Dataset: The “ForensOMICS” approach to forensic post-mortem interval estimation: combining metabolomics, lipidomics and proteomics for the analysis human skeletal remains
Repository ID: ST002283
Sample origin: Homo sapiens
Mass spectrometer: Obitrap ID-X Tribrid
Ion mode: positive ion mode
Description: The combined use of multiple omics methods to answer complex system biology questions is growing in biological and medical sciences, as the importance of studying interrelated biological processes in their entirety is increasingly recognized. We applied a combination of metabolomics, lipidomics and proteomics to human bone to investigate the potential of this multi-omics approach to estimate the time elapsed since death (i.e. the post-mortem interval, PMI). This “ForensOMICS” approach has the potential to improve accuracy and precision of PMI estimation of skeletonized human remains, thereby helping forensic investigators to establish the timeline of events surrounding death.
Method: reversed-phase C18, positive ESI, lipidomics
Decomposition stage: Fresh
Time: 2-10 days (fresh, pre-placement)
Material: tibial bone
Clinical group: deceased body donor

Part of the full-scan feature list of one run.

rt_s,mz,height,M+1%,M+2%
816,794.6506,8.0e5,51,-
816,832.6367,7.9e5,-,-
816,849.6987,7.5e5,-,-
816,835.7217,6.7e5,-,-
816,975.8054,6.4e5,-,-
816,951.7268,6.1e5,-,-
816,576.4126,6.1e5,-,-
816,738.6619,6.0e5,-,-
816,817.7100,6.0e5,-,-
816,946.1558,5.9e5,-,-
816,905.6992,5.9e5,-,-
816,806.6885,5.8e5,65,-
816,752.6411,5.7e5,-,-
816,994.8648,5.2e5,-,-
816,568.4024,5.2e5,-,-
817,888.8396,2.1e6,65,-
817,946.8806,1.4e6,83,31
817,891.8586,1.3e6,-,-
817,867.7803,9.3e5,-,-
817,944.8669,7.5e5,-,-
817,897.7891,5.1e5,-,-
819,863.8271,2.8e6,67,-
819,890.8541,2.1e6,-,-
819,836.8079,2.9e6,69,24
820,916.7967,3.5e6,56,-
820,948.7865,3.3e6,51,-
820,878.7445,3.1e6,-,-
820,880.7578,2.9e6,-,-
820,950.8021,2.8e6,67,-
820,924.7868,2.7e6,-,-
820,888.7653,2.7e6,69,-
820,892.7943,2.4e6,-,-
820,920.7549,2.1e6,59,-
820,946.7707,1.9e6,61,-
820,864.7648,1.8e6,46,-
820,782.6518,1.7e6,-,-
820,914.7814,1.7e6,-,-
820,915.7832,1.6e6,-,-
820,882.7687,1.4e6,-,-
820,879.6134,1.3e6,-,-
820,792.6719,1.3e6,-,-
820,938.7629,1.3e6,-,-
820,844.7401,1.3e6,-,-
820,852.7274,1.2e6,-,-
820,877.7306,1.1e6,-,-
820,902.7438,1.1e6,-,-
820,936.7486,1.0e6,-,-
820,918.7384,9.4e5,-,-
820,962.7669,8.5e5,-,-
820,810.7931,8.4e5,34,-
820,822.5745,8.2e5,-,-
820,865.5975,7.5e5,-,-
820,852.7949,7.2e5,-,-
823,788.6112,6.1e5,62,-
824,813.5754,3.3e6,106,-
824,734.0221,3.3e6,-,-
824,748.5389,2.7e6,-,-
824,688.5227,2.4e6,-,-
824,778.0479,2.0e6,-,-
824,732.5491,1.7e6,-,-
824,857.6010,1.6e6,-,-
824,931.8535,1.5e6,-,-
824,712.5105,1.5e6,-,-
824,1124.8269,1.5e6,66,17
824,879.6142,1.5e6,66,-
824,1036.7740,1.4e6,66,19
824,844.7406,1.4e6,61,-
824,1080.8007,1.4e6,72,-
824,901.6278,1.4e6,116,-
824,792.6725,1.4e6,73,-
824,843.5856,1.3e6,79,-
824,940.7815,1.2e6,-,-
824,1168.8537,1.2e6,60,-
824,928.7611,1.1e6,55,-
824,822.0743,1.1e6,106,-
824,958.8085,1.1e6,71,-
824,878.6433,1.1e6,-,-
824,1052.7692,1.0e6,-,-
824,949.7245,9.9e5,-,-
824,645.4994,9.6e5,-,-
824,776.5751,9.5e5,48,-
824,800.5630,9.3e5,-,-
824,962.7671,9.2e5,-,-
824,778.5493,9.1e5,-,-
824,1096.7954,8.8e5,70,-
824,388.2561,8.4e5,-,-
824,791.5956,8.3e5,-,-
824,771.0536,8.2e5,-,-
824,1008.7425,7.8e5,71,-
824,716.5539,7.4e5,72,-
824,621.7720,7.3e5,-,-
824,578.4147,7.3e5,-,-
824,896.7558,7.3e5,-,-
824,1140.8231,7.2e5,64,-
824,924.1430,7.1e5,-,-
824,705.0141,7.1e5,-,-
824,432.2819,7.0e5,-,-
824,920.6898,7.0e5,50,-
824,865.5982,7.0e5,-,-
824,871.7436,6.9e5,-,-
824,810.6808,6.8e5,-,-
824,936.7485,6.7e5,-,-
824,466.4120,6.7e5,-,-
824,636.4484,6.7e5,-,-
824,607.4314,6.5e5,-,-
824,780.6734,6.2e5,-,-
824,894.7384,6.1e5,-,-
824,888.1133,6.1e5,-,-
824,1184.8481,6.1e5,-,-
824,524.3767,5.8e5,-,-
824,815.0801,5.8e5,-,-
824,510.4021,5.7e5,-,-
824,576.4124,5.7e5,-,-
824,568.7363,5.6e5,-,-
824,820.6017,5.5e5,-,-
824,773.6213,5.4e5,-,-
824,585.4781,5.3e5,-,-
824,665.4653,5.2e5,-,-
824,476.3080,5.2e5,-,-
824,945.6543,5.2e5,119,-
824,994.7539,5.2e5,-,-
824,888.7662,3.4e6,61,-
824,820.7407,3.4e6,52,-
824,878.7452,3.4e6,88,-
824,922.7722,3.4e6,63,-
824,916.7977,3.3e6,62,-
824,880.7588,3.1e6,86,-
824,948.7876,3.0e6,61,-
824,950.8027,2.8e6,64,-
824,918.8122,2.8e6,55,27
824,898.7872,2.7e6,77,-
824,892.7964,2.7e6,48,14
824,822.7551,2.6e6,49,17
824,924.7872,2.4e6,54,-
824,914.7821,2.2e6,74,-
824,862.7505,1.9e6,61,-
824,782.6524,1.9e6,50,-
824,920.7563,1.8e6,67,-
824,864.7655,1.8e6,54,-
824,808.6679,1.8e6,46,-
824,946.7719,1.7e6,69,-
824,818.7254,1.5e6,59,-
824,938.7634,1.4e6,87,-
824,964.7824,1.4e6,59,-
824,852.7273,1.3e6,-,-
824,853.7309,1.3e6,60,-
824,911.7335,1.2e6,-,-
824,937.7510,1.2e6,-,-
824,766.6566,1.2e6,59,-
824,886.7506,1.2e6,62,-
824,815.7012,1.2e6,55,-
824,794.7249,1.1e6,37,-
824,897.7616,1.0e6,-,-
824,944.7566,1.0e6,-,-
824,966.7968,9.4e5,64,-
824,855.7449,9.3e5,-,-
824,860.7355,9.2e5,-,-
824,813.6872,8.8e5,-,-
824,962.8374,8.7e5,-,-
824,851.7158,8.7e5,-,-
824,870.7562,8.7e5,68,-
824,792.7103,8.7e5,-,-
824,850.7131,8.7e5,-,-
824,918.7401,8.5e5,69,-
824,764.6414,8.5e5,45,-
824,895.7407,7.8e5,-,-
824,909.7182,7.2e5,47,-
824,780.6366,6.6e5,-,-
824,790.6580,6.6e5,-,-
824,926.8140,6.2e5,-,-
827,963.8404,5.2e5,42,-
828,986.9119,1.3e6,79,27
829,937.8222,1.4e6,72,24
829,984.8980,1.0e6,85,-
830,820.7408,3.4e6,42,-
830,916.7975,3.0e6,68,-
830,888.7667,2.8e6,58,-
830,922.7723,2.8e6,59,-
830,878.7457,2.8e6,86,-
830,950.8030,2.6e6,-,-
830,918.8127,2.6e6,52,-
830,880.7590,2.6e6,77,-
830,898.7870,2.5e6,81,-
830,822.7559,2.4e6,54,-
830,948.7874,2.3e6,66,-
830,924.7877,2.1e6,-,-
830,864.7654,1.8e6,-,-
830,808.6682,1.7e6,-,-
830,914.7819,1.7e6,58,-
830,782.6525,1.6e6,-,-
830,862.7507,1.6e6,-,-
830,792.6731,1.6e6,47,-
830,920.7563,1.5e6,-,-
830,813.6870,1.5e6,-,-
830,946.7721,1.4e6,-,-
830,815.7012,1.4e6,-,-
830,931.8541,1.3e6,-,-
830,937.7490,1.3e6,92,-
830,1124.8272,1.3e6,70,-
830,1168.8538,1.3e6,64,-
830,1080.8009,1.2e6,64,22
830,853.7293,1.1e6,-,-
830,879.6144,1.1e6,-,-
830,794.7246,1.0e6,-,-
830,818.7251,9.9e5,-,-
830,911.7344,9.8e5,-,-
830,747.5692,9.6e5,-,-
830,1052.7699,9.5e5,-,-
830,792.7102,8.5e5,-,-
830,851.7160,8.5e5,-,-
830,944.7569,8.2e5,-,-
830,1184.8481,8.2e5,53,-
830,855.7449,8.1e5,-,-
830,961.8291,8.0e5,-,-
830,901.6273,7.7e5,-,-
830,964.7169,7.5e5,-,-
830,1037.7771,7.2e5,34,-
830,877.7302,7.1e5,-,-
830,1096.7960,6.5e5,76,-
830,949.7243,6.4e5,-,-
830,944.8288,6.4e5,-,-
830,780.6363,6.1e5,-,-
830,878.6438,6.0e5,-,-
830,764.6413,5.4e5,-,-
830,959.8127,5.2e5,-,-
831,911.8058,1.7e6,72,22
833,901.8068,1.5e6,-,-
833,905.8370,1.5e6,-,-
833,880.8334,7.3e5,-,-
835,932.7924,1.4e6,58,-
835,934.8073,1.1e6,-,-
835,908.7890,7.5e5,-,-
835,888.7663,6.2e5,64,-
836,422.3861,7.0e5,31,-
838,888.8399,7.6e5,63,-
839,862.8240,5.5e5,65,-
847,890.8552,1.4e6,64,-
847,918.8860,5.1e5,72,-
848,864.8396,1.7e6,59,23
848,892.8676,8.1e5,67,13
853,986.9136,1.0e6,82,-
855,902.8188,3.1e6,62,-
855,900.8041,2.2e6,59,-
855,848.7719,2.1e6,60,-
855,904.8330,1.8e6,57,-
855,872.7727,1.4e6,55,-
855,846.7569,1.3e6,54,-
855,906.7769,1.0e6,66,-
855,932.7932,8.9e5,75,-
855,820.7418,7.6e5,-,-
855,934.8083,7.3e5,52,-
855,890.7826,7.3e5,79,-
855,916.7984,7.2e5,64,-
855,822.7560,6.9e5,47,-
855,898.7880,6.6e5,-,-
855,918.8133,6.1e5,-,-
855,888.7672,6.0e5,-,-
855,904.7619,6.0e5,76,-
855,930.8498,5.1e5,69,-
857,960.8977,2.6e6,65,-
857,934.8813,2.6e6,71,28
857,988.9262,9.9e5,53,-
860,548.7294,1.2e6,-,-
860,554.0605,5.9e5,94,-
860,822.5760,5.9e5,-,-
860,673.4960,5.5e5,-,-
861,809.6712,6.9e5,-,-
862,924.7870,2.1e6,50,-
862,946.7722,1.6e6,61,-
862,818.7254,1.6e6,64,-
862,964.7808,9.5e5,66,-
862,878.6430,8.5e5,-,-
862,1096.7967,8.0e5,58,-
862,926.8135,7.3e5,-,-
862,850.7126,7.3e5,-,-
862,953.7433,7.1e5,-,-
862,913.7473,6.9e5,-,-
862,919.7411,6.8e5,-,-
862,864.6276,5.1e5,-,-
863,930.7772,3.6e6,64,-
863,916.7973,3.6e6,64,-
863,888.7664,3.4e6,58,-
863,822.7557,3.3e6,45,21
863,898.7870,3.1e6,67,-
863,879.7467,3.0e6,-,-
863,880.7574,2.9e6,-,-
863,922.7716,2.9e6,60,-
863,878.7450,2.8e6,-,-
863,892.7957,2.7e6,43,-
863,881.7613,2.6e6,48,26
863,948.7874,2.6e6,53,-
863,918.8121,2.5e6,61,27
863,527.4365,2.4e6,-,-
863,914.7824,2.4e6,67,-
863,862.7511,2.2e6,55,-
863,782.6525,2.1e6,46,20
863,792.6730,2.1e6,53,-
863,950.8026,2.1e6,57,-
863,766.6573,1.9e6,48,-
863,808.6682,1.8e6,-,-
863,815.7015,1.8e6,68,-
863,864.7660,1.8e6,57,-
863,813.6871,1.8e6,45,-
863,920.7549,1.7e6,70,-
863,932.8642,1.7e6,60,-
863,911.7325,1.7e6,36,-
863,937.7496,1.6e6,86,-
863,853.7294,1.5e6,58,-
863,844.7413,1.4e6,44,-
863,930.8495,1.3e6,73,-
863,787.6712,1.3e6,49,-
863,886.7509,1.3e6,-,-
863,584.4388,1.2e6,-,-
863,764.6420,1.2e6,-,-
863,469.3948,1.2e6,-,-
863,794.7255,1.1e6,42,-
863,855.7449,1.1e6,51,-
863,895.7401,1.1e6,-,-
863,628.4651,1.0e6,-,-
863,897.7603,1.0e6,-,-
863,792.7103,1.0e6,54,-
863,877.7309,1.0e6,-,-
863,672.4918,1.0e6,-,-
863,645.4998,1.0e6,-,-
863,1008.7431,1.0e6,-,-
863,860.7351,1.0e6,-,-
863,909.7173,1.0e6,67,-
863,836.5911,9.8e5,-,-
863,870.7566,9.6e5,81,-
863,852.7267,8.9e5,-,-
863,960.8235,8.8e5,66,-
863,689.5268,8.7e5,-,-
863,964.7168,8.5e5,-,-
863,851.7146,8.4e5,-,-
863,1140.8222,8.3e5,-,-
863,780.6366,8.2e5,-,-
863,716.5537,8.1e5,-,-
863,834.7199,8.0e5,-,-
863,928.7622,8.0e5,81,-
863,1081.8042,8.0e5,42,-
863,1169.8565,7.9e5,41,-
863,858.6045,7.9e5,-,-
863,944.7563,7.4e5,-,-
863,614.4500,7.3e5,-,-
863,790.6578,7.2e5,-,-
863,928.8339,7.1e5,89,-
863,810.6818,7.1e5,-,-
863,791.5953,7.1e5,-,-
863,918.7401,7.1e5,-,-
863,778.6576,7.0e5,-,-
863,936.7464,6.9e5,-,-
863,836.7343,6.9e5,-,-
863,733.5535,6.8e5,-,-
863,893.7235,6.8e5,-,-
863,570.4223,6.7e5,-,-
863,894.7375,6.5e5,-,-
863,738.6263,6.3e5,-,-
863,684.5644,6.3e5,-,-
863,1184.8488,6.1e5,83,-
863,935.7335,5.8e5,-,-
863,923.6400,5.7e5,56,-
863,1053.7724,5.5e5,-,-
863,780.6731,5.3e5,-,-
863,922.6704,5.2e5,-,-
863,760.5433,5.2e5,-,-
863,754.6210,5.2e5,-,-
868,911.7327,8.6e5,-,-
868,937.7492,6.2e5,-,-
868,877.7302,5.5e5,-,-
869,904.8319,3.5e6,51,-
869,872.7720,3.1e6,61,-
869,846.7563,2.7e6,57,-
869,934.8068,2.5e6,60,30
869,904.7616,2.4e6,68,-
869,906.8481,2.0e6,46,-
869,890.7817,1.8e6,54,-
869,820.7407,1.7e6,46,-
869,930.7777,1.6e6,62,-
869,916.7980,1.6e6,57,-
869,898.7871,1.5e6,67,-
869,822.7556,1.4e6,46,-
869,932.8646,1.4e6,68,-
869,880.7575,1.3e6,-,-
869,878.7447,1.2e6,-,-
869,881.7607,1.2e6,52,-
869,766.6573,1.2e6,51,-
869,888.7664,1.2e6,62,-
869,879.7466,1.2e6,-,-
869,918.8121,1.2e6,59,-
869,815.7015,1.1e6,61,-
869,930.8491,1.0e6,-,-
869,948.7875,1.0e6,-,-
869,892.7957,1.0e6,45,-
869,808.6681,8.5e5,-,-
869,772.6168,8.3e5,-,-
869,782.6526,8.1e5,-,-
869,853.7291,7.9e5,-,-
869,818.7256,7.4e5,-,-
869,993.7512,7.3e5,-,-
869,1052.7691,7.3e5,-,-
